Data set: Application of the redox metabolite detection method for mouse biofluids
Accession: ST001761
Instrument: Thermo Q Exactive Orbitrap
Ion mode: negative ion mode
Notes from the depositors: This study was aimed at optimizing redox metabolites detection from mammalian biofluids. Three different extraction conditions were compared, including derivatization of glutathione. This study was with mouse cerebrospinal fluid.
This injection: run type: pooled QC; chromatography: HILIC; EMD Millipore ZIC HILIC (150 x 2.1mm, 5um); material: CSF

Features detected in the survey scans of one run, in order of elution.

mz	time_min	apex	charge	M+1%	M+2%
343.897	19.79	1.9e4	-	-	-
505.835	19.79	1.9e4	-	-	-
365.376	19.79	1.7e4	-	-	-
489.840	19.79	1.7e4	-	-	-
417.856	19.81	8.9e4	-	-	-
652.791	19.81	6.9e4	-	-	-
503.824	19.81	5.5e4	-	-	-
229.935	19.81	4.3e4	-	-	-
526.828	19.81	3.6e4	-	-	-
403.875	19.81	3.5e4	-	-	-
477.835	19.81	3.0e4	-	-	-
970.688	19.81	2.7e4	-	-	-
444.848	19.81	2.6e4	-	-	-
149.061	19.81	2.5e4	-	-	-
134.047	19.81	2.4e4	-	-	-
646.785	19.81	2.4e4	-	-	-
601.800	19.81	2.2e4	-	-	-
397.860	19.84	9.7e4	-	-	-
96.988	19.84	5.0e4	-	-	-
306.985	19.84	4.4e4	-	-	-
364.991	19.84	2.8e4	-	-	-
647.774	19.84	2.3e4	-	-	-
227.129	19.84	2.2e4	-	-	-
673.770	19.84	2.0e4	1	65	-
292.397	19.84	1.8e4	-	-	-
233.191	19.84	1.7e4	-	-	-
335.900	19.87	3.8e4	-	-	-
391.867	19.87	3.8e4	-	-	-
456.857	19.87	3.7e4	-	-	-
389.871	19.87	3.4e4	-	-	-
518.850	19.87	3.0e4	-	-	-
351.891	19.87	2.9e4	-	-	-
277.925	19.87	2.3e4	-	-	-
83.014	19.87	2.3e4	-	-	-
166.023	19.87	1.9e4	-	-	-
464.843	19.87	1.9e4	-	-	-
171.961	19.87	1.9e4	-	-	-
441.846	19.87	1.9e4	-	-	-
293.920	19.87	1.9e4	-	-	-
946.671	19.87	1.8e4	-	-	-
668.765	19.87	1.7e4	-	-	-
640.782	19.88	2.6e4	-	-	-
364.874	19.89	1.0e5	-	-	-
355.873	19.89	3.2e4	-	-	-
442.865	19.89	2.0e4	-	-	-
841.720	19.89	1.7e4	-	-	-
436.859	19.89	1.7e4	-	-	-
374.873	19.89	1.6e4	-	-	-
169.098	19.89	1.6e4	-	-	-
296.908	19.89	1.6e4	-	-	-
408.856	19.92	6.0e4	2	28	-
280.943	19.92	3.0e4	-	-	-
452.838	19.92	2.0e4	-	-	-
331.894	19.92	2.0e4	-	-	-
540.806	19.92	1.7e4	-	-	-
534.825	19.92	1.6e4	-	-	-
558.802	19.92	1.6e4	-	-	-
567.802	19.92	1.6e4	-	-	-
338.885	19.94	3.0e4	-	-	-
418.867	19.94	3.0e4	-	-	-
333.899	19.94	3.8e4	-	-	-
406.881	19.94	3.6e4	-	-	-
154.947	19.94	2.0e4	-	-	-
461.841	19.94	2.0e4	-	-	-
394.870	19.94	1.8e4	-	-	-
924.678	19.94	1.7e4	-	-	-
167.108	19.94	1.6e4	-	-	-
102.064	19.94	1.6e4	-	-	-
246.942	19.97	3.6e4	-	-	-
522.806	19.97	3.5e4	-	-	-
628.772	19.97	3.3e4	-	-	-
153.092	19.97	2.5e4	-	-	-
371.871	19.97	2.5e4	-	-	-
562.800	19.97	2.4e4	-	-	-
86.025	19.97	2.4e4	-	-	-
514.824	19.97	2.3e4	-	-	-
448.837	19.97	2.1e4	-	-	-
547.808	19.97	1.8e4	-	-	-
594.794	19.99	2.5e4	-	-	-
212.002	19.99	2.4e4	-	-	-
341.869	19.99	1.8e4	-	-	-
96.978	20.02	6.4e4	-	-	-
488.829	20.02	2.9e4	-	-	-
388.865	20.02	2.7e4	-	-	-
211.134	20.02	2.7e4	-	-	-
123.009	20.02	2.2e4	-	-	-
213.143	20.02	2.0e4	-	-	-
166.066	20.02	1.9e4	-	-	-
258.909	20.02	1.7e4	-	-	-
127.015	20.02	1.7e4	-	-	-
134.973	20.02	1.7e4	-	-	-
108.022	20.02	1.7e4	-	-	-
494.829	20.02	1.6e4	-	-	-
253.927	20.02	1.5e4	-	-	-
446.874	20.04	1.5e4	-	-	-
500.815	20.04	6.9e4	-	-	-
456.835	20.04	4.0e4	-	-	-
606.780	20.04	3.9e4	-	-	-
355.879	20.04	3.2e4	-	-	-
143.035	20.04	2.6e4	-	-	-
306.898	20.04	2.6e4	-	-	-
358.881	20.04	2.4e4	-	-	-
312.902	20.04	2.1e4	-	-	-
126.020	20.04	1.8e4	-	-	-
840.706	20.04	1.8e4	-	-	-
302.897	20.04	1.7e4	-	-	-
452.836	20.04	1.5e4	-	-	-
198.954	20.04	1.5e4	-	-	-
306.985	20.07	5.4e4	-	-	-
382.866	20.07	4.7e4	-	-	-
416.947	20.07	3.3e4	-	-	-
257.981	20.07	3.2e4	-	-	-
332.063	20.07	2.6e4	-	-	-
201.113	20.07	2.3e4	-	-	-
262.153	20.07	1.8e4	-	-	-
322.894	20.07	1.7e4	-	-	-
94.038	20.07	1.7e4	-	-	-
152.989	20.07	1.7e4	-	-	-
588.789	20.09	1.7e4	-	-	-
422.858	20.09	2.3e4	-	-	-
361.865	20.09	2.0e4	-	-	-
139.077	20.09	1.9e4	-	-	-
125.036	20.09	1.6e4	-	-	-
153.031	20.09	1.5e4	-	-	-
180.067	20.09	1.5e4	-	-	-
220.147	20.12	3.6e4	-	-	-
429.838	20.12	2.1e4	-	-	-
372.861	20.12	1.6e4	-	-	-
163.040	20.12	1.6e4	-	-	-
425.844	20.12	1.6e4	-	-	-
300.917	20.14	4.4e4	-	-	-
408.860	20.14	2.3e4	-	-	-
396.852	20.14	2.3e4	-	-	-
108.046	20.14	2.3e4	-	-	-
96.009	20.14	2.3e4	-	-	-
449.833	20.14	1.8e4	-	-	-
120.045	20.14	1.8e4	-	-	-
179.056	20.14	1.6e4	-	-	-
300.894	20.14	1.5e4	-	-	-
187.061	20.17	2.9e4	-	-	-
288.887	20.17	2.4e4	-	-	-
308.883	20.17	1.9e4	-	-	-
235.904	20.17	1.7e4	-	-	-
405.847	20.19	1.7e4	-	-	-
134.047	20.22	2.5e4	-	-	-
482.824	20.22	2.4e4	-	-	-
232.925	20.22	2.3e4	-	-	-
191.129	20.22	1.9e4	-	-	-
97.030	20.22	1.5e4	-	-	-
151.051	20.22	1.5e4	-	-	-
416.842	20.24	6.9e4	-	-	-
364.991	20.24	3.0e4	-	-	-
167.038	20.24	2.8e4	-	-	-
257.981	20.24	2.1e4	-	-	-
169.098	20.24	1.8e4	-	-	-
196.936	20.24	1.6e4	-	-	-
319.884	20.24	1.6e4	-	-	-
350.870	20.26	7.9e4	-	-	-
310.878	20.27	1.0e5	-	-	-
396.852	20.27	2.3e4	-	-	-
282.903	20.27	1.9e4	-	-	-
225.150	20.27	1.6e4	-	-	-
460.843	20.29	1.8e4	-	-	-
191.020	20.29	1.7e4	-	-	-
120.972	20.32	1.2e5	-	-	-
212.002	20.32	1.6e4	-	-	-
130.095	20.32	1.6e4	-	-	-
222.924	20.34	2.0e4	-	-	-
75.045	20.34	2.0e4	-	-	-
173.118	20.34	1.7e4	-	-	-
125.097	20.34	1.7e4	-	-	-
224.028	20.34	1.6e4	-	-	-
84.991	20.34	1.5e4	-	-	-
166.066	20.37	2.6e4	-	-	-
141.056	20.37	2.4e4	-	-	-
432.816	20.37	2.1e4	-	-	-
149.061	20.37	2.1e4	-	-	-
192.103	20.37	1.8e4	-	-	-
108.022	20.37	1.7e4	-	-	-
306.985	20.39	3.6e4	-	-	-
153.092	20.39	3.1e4	-	-	-
221.182	20.39	3.0e4	-	-	-
364.991	20.39	2.7e4	-	-	-
278.881	20.39	2.6e4	-	-	-
366.844	20.39	2.5e4	-	-	-
332.063	20.39	2.4e4	-	-	-
97.041	20.39	1.6e4	-	-	-
127.015	20.39	1.5e4	-	-	-
165.997	20.42	2.2e4	-	-	-
166.023	20.42	1.8e4	-	-	-
556.781	20.42	1.7e4	-	-	-
167.072	20.42	1.6e4	-	-	-
139.077	20.44	1.9e4	-	-	-
126.020	20.44	1.8e4	-	-	-
197.155	20.44	1.7e4	-	-	-
134.973	20.44	1.7e4	-	-	-
251.165	20.44	1.6e4	-	-	-
153.031	20.44	1.5e4	-	-	-
244.906	20.47	1.5e5	-	-	-
96.977	20.47	5.3e4	-	-	-
